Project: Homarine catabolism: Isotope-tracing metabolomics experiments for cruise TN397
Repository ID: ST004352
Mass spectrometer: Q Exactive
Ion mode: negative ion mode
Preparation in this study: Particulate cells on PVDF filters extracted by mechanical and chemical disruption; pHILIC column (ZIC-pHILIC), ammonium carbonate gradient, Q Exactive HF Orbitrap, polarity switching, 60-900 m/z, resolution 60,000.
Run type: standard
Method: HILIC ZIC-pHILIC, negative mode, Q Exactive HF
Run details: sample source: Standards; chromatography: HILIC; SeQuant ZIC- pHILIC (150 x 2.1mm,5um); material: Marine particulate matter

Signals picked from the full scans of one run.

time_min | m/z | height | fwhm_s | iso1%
9.42 | 107.036 | 3.6e5 | 3 | -
9.44 | 200.094 | 5.7e4 | 9 | -
9.47 | 99.044 | 3.8e4 | 11 | -
9.48 | 214.080 | 1.0e5 | 29 | -
9.48 | 228.070 | 5.1e4 | 14 | -
9.51 | 61.027 | 1.0e5 | 15 | -
9.51 | 103.039 | 5.4e4 | 24 | -
9.51 | 157.011 | 4.8e4 | 14 | -
9.53 | 122.071 | 6.3e4 | 6 | -
9.53 | 126.030 | 4.2e4 | 4 | -
9.55 | 160.062 | 9.1e4 | 13 | -
9.55 | 242.104 | 4.9e4 | 16 | -
9.55 | 204.089 | 4.3e4 | 5 | -
9.56 | 784.151 | 3.9e5 | 18 | 39
9.56 | 122.035 | 3.1e5 | 17 | -
9.56 | 66.009 | 2.6e5 | 6 | -
9.56 | 138.066 | 2.0e5 | 14 | -
9.56 | 108.019 | 1.9e5 | 6 | -
9.56 | 149.046 | 1.8e5 | 9 | -
9.56 | 134.071 | 1.4e5 | 6 | -
9.56 | 133.040 | 1.3e5 | 6 | -
9.56 | 190.073 | 1.3e5 | 6 | -
9.56 | 161.046 | 1.3e5 | 7 | -
9.56 | 173.083 | 1.2e5 | 7 | -
9.56 | 146.035 | 1.1e5 | 4 | -
9.56 | 152.046 | 1.1e5 | 7 | -
9.56 | 104.024 | 7.7e4 | 8 | -
9.56 | 164.082 | 7.3e4 | 10 | -
9.56 | 174.078 | 7.2e4 | 12 | -
9.56 | 94.004 | 6.8e4 | 5 | -
9.56 | 183.067 | 6.4e4 | 13 | -
9.56 | 137.046 | 6.2e4 | 17 | -
9.56 | 115.029 | 6.1e4 | 24 | -
9.56 | 112.039 | 6.1e4 | 39 | -
9.56 | 151.062 | 6.0e4 | 8 | -
9.56 | 188.094 | 4.7e4 | 6 | -
9.56 | 164.065 | 4.4e4 | 4 | -
9.56 | 230.105 | 4.3e4 | 8 | -
9.56 | 115.014 | 4.2e4 | 4 | -
9.56 | 154.061 | 4.1e4 | 6 | -
